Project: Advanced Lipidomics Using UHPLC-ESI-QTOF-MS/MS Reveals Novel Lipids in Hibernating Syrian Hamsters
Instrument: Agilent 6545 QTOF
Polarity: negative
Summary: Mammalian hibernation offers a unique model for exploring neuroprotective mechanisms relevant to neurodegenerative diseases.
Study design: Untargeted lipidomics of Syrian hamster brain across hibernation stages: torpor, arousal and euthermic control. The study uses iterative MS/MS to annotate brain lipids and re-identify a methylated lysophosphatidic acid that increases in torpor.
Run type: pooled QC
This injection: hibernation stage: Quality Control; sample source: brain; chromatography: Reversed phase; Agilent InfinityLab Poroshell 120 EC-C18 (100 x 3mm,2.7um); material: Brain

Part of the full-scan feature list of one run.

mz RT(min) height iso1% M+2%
198.988 0.72 1.0e4 - -
218.994 0.72 9.8e3 - -
123.969 0.72 9.1e3 - -
178.017 0.72 8.9e3 - -
216.978 0.72 8.8e3 - -
110.984 0.72 8.7e3 - -
195.051 0.72 8.0e3 - -
173.056 0.72 7.4e3 - -
249.004 0.72 7.0e3 - -
143.082 0.72 6.6e3 - -
191.019 0.72 6.6e3 - -
132.030 0.73 5.0e4 - -
133.014 0.73 3.3e4 4 -
165.040 0.73 3.3e4 - -
218.103 0.73 2.7e4 13 -
955.971 0.73 2.2e4 17 32
1010.026 0.73 1.5e4 22 -
137.024 0.73 7.6e3 - -
126.019 0.73 6.4e3 - -
140.035 0.73 6.4e3 - -
116.907 0.74 1.6e4 - -
118.904 0.74 1.5e4 - -
118.992 0.75 7.4e4 - -
179.056 0.75 7.2e4 - -
201.038 0.75 2.2e4 8 -
267.073 0.75 1.9e4 11 -
112.986 0.75 1.8e4 - -
146.983 0.75 8.1e3 - -
124.007 0.75 1.1e5 3 6
162.982 0.75 3.1e4 5 -
269.087 0.75 1.9e4 11 -
282.155 0.75 1.3e4 11 -
310.115 0.75 9.3e3 - -
356.118 0.75 9.2e3 16 -
101.024 0.75 7.7e3 - -
212.065 0.75 6.9e3 10 -
181.071 0.75 6.8e3 - -
145.062 0.76 9.3e4 6 2
141.017 0.76 7.2e4 4 -
172.025 0.76 1.4e4 - -
130.061 0.76 1.3e4 - -
127.051 0.76 9.2e3 - -
112.051 0.76 7.9e3 5 -
135.030 0.77 7.5e4 6 9
151.026 0.77 3.5e4 8 -
104.035 0.77 2.5e4 - -
156.991 0.77 1.4e4 7 11
114.056 0.77 1.3e4 6 -
111.020 0.78 5.8e4 5 10
134.047 0.78 4.8e4 - -
118.051 0.78 3.3e4 - -
116.072 0.78 1.1e4 8 -
130.087 0.80 4.2e4 7 -
164.071 0.81 2.1e4 13 -
100.933 0.85 7.9e3 - -
138.019 0.88 6.9e3 9 -
133.014 0.95 1.1e4 - -
115.004 0.96 7.7e3 - -
179.070 0.97 8.5e3 14 -
223.028 1.04 7.4e3 23 13
473.218 1.08 1.2e4 32 7
343.228 1.14 2.8e4 21 -
319.227 1.18 2.6e4 23 -
297.243 1.26 7.6e3 19 -
297.243 1.37 1.1e4 26 -
317.212 1.44 6.5e3 27 -
319.227 1.48 1.1e4 25 -
199.170 1.49 1.7e4 15 -
122.969 1.64 3.1e4 - -
568.267 1.64 1.0e4 35 8
168.972 1.85 7.8e3 - -
325.217 2.01 1.3e4 26 -
524.278 2.04 1.2e4 31 7
626.346 2.09 7.0e3 31 8
301.217 2.09 1.4e4 21 2
500.278 2.10 1.2e4 29 4
100.967 2.16 3.8e4 - -
602.346 2.16 1.0e4 35 9
227.201 2.17 6.8e4 15 2
524.278 2.18 8.4e4 26 5
606.281 2.18 9.8e3 31 7
277.217 2.22 1.4e4 19 -
522.283 2.24 6.5e3 28 -
500.278 2.25 6.5e4 25 5
582.281 2.25 8.7e3 28 7
253.217 2.38 3.4e5 17 -
554.346 2.40 8.6e3 32 7
327.235 2.41 4.8e6 29 3
283.243 2.41 4.5e4 22 3
409.235 2.41 3.2e4 29 4
655.472 2.41 2.0e4 47 13
491.238 2.41 9.0e3 29 5
677.454 2.41 8.9e3 49 13
425.215 2.41 7.5e3 27 109
241.217 2.49 6.9e3 17 -
385.236 2.58 4.1e4 23 4
467.238 2.58 9.9e3 24 7
303.236 2.59 5.7e6 - -
304.237 2.59 2.0e6 10 1
607.472 2.59 1.9e4 44 12
629.455 2.59 1.4e4 45 9
401.215 2.59 9.5e3 29 94
259.243 2.59 7.5e3 22 -
798.564 2.59 7.8e3 46 11
554.346 2.60 7.3e4 28 6
241.217 2.61 2.4e4 15 -
636.349 2.61 7.1e3 35 10
279.233 2.67 7.7e5 18 2
361.259 2.67 2.4e4 21 4
452.278 2.69 3.7e4 23 4
478.293 2.69 1.6e4 24 6
580.362 2.77 5.1e4 29 7
662.365 2.78 6.7e3 36 11
406.295 2.78 2.9e4 27 4
329.248 2.80 8.9e4 21 3
267.233 2.83 6.0e4 16 -
599.319 2.86 1.2e4 29 7
560.297 2.86 1.0e4 28 9
478.293 2.87 6.8e4 25 4
524.299 2.90 1.0e4 27 -
329.249 2.91 4.4e5 21 2
528.309 2.91 1.6e4 26 8
461.291 2.95 2.9e4 32 6
305.249 2.99 2.6e5 20 2
437.290 3.05 3.9e4 26 4
633.509 3.06 1.0e4 49 11
436.283 3.07 1.5e4 - -
353.215 3.07 7.2e3 22 57
255.235 3.08 4.7e6 22 2
337.236 3.08 3.6e4 23 4
511.473 3.08 1.8e4 32 7
419.239 3.08 1.0e4 24 5
355.264 3.14 2.0e4 25 4
305.249 3.15 1.4e5 19 2
358.296 3.18 2.1e4 22 4
462.299 3.22 3.6e4 26 5
281.251 3.27 6.0e6 32 -
363.251 3.27 6.0e4 20 3
585.486 3.27 1.2e4 44 10
667.489 3.27 7.9e3 41 12
563.504 3.28 3.9e4 35 8
445.254 3.28 1.6e4 24 5
379.231 3.28 1.3e4 25 54
527.257 3.28 7.3e3 25 -
331.265 3.31 1.3e6 21 2
413.267 3.31 7.9e3 28 7
384.311 3.36 5.6e4 23 4
480.309 3.36 9.9e3 26 -
389.291 3.40 3.7e5 21 3
349.275 3.40 8.2e3 24 -
365.246 3.40 7.0e3 18 37
269.248 3.42 3.6e4 18 3
582.377 3.45 2.5e4 30 6
506.324 3.48 6.6e3 33 -
389.292 3.53 2.2e6 21 3
255.233 3.53 2.1e5 15 2
269.248 3.53 9.4e4 18 2
349.275 3.53 5.6e4 17 3
365.246 3.53 2.2e4 24 36
277.184 3.53 7.8e3 19 -
398.265 3.53 7.7e3 - -
423.271 3.53 7.3e3 20 -
397.274 3.53 7.0e3 - -
480.310 3.54 1.3e5 22 4
562.312 3.54 1.6e4 29 7
375.272 3.54 1.1e4 31 43
644.315 3.54 9.3e3 33 8
585.509 3.54 6.8e3 38 8
415.306 3.56 9.6e3 24 -
307.264 3.58 1.7e5 19 2
357.279 3.64 1.5e4 27 4
506.324 3.64 1.0e4 33 7
415.306 3.68 7.1e4 23 -
295.264 3.69 3.1e4 20 -
403.306 3.81 1.3e4 23 5
333.279 3.88 6.5e4 21 3
464.314 3.88 2.8e4 - -
403.306 3.94 5.1e4 21 4
627.556 3.96 6.6e3 44 -
529.273 3.97 8.5e3 - -
283.266 3.98 5.4e6 25 2
365.267 3.98 5.6e4 20 3
567.535 3.98 2.2e4 36 7
447.270 3.98 1.6e4 27 5
381.247 3.98 1.1e4 31 62
589.517 3.98 9.3e3 37 9
671.520 3.98 6.9e3 40 9
386.327 4.02 8.6e3 35 8
359.295 4.03 8.5e4 23 3
309.280 4.09 1.2e6 19 2
391.282 4.09 9.7e3 26 -
465.307 4.12 1.1e4 32 -
399.311 4.16 1.2e5 21 3
417.323 4.19 1.6e6 22 3
393.277 4.19 4.6e4 23 33
377.306 4.19 2.0e4 20 4
641.571 4.19 1.6e4 43 10
613.540 4.19 8.0e3 41 12
940.000 4.24 2.2e4 - -
335.295 4.31 4.4e4 24 4
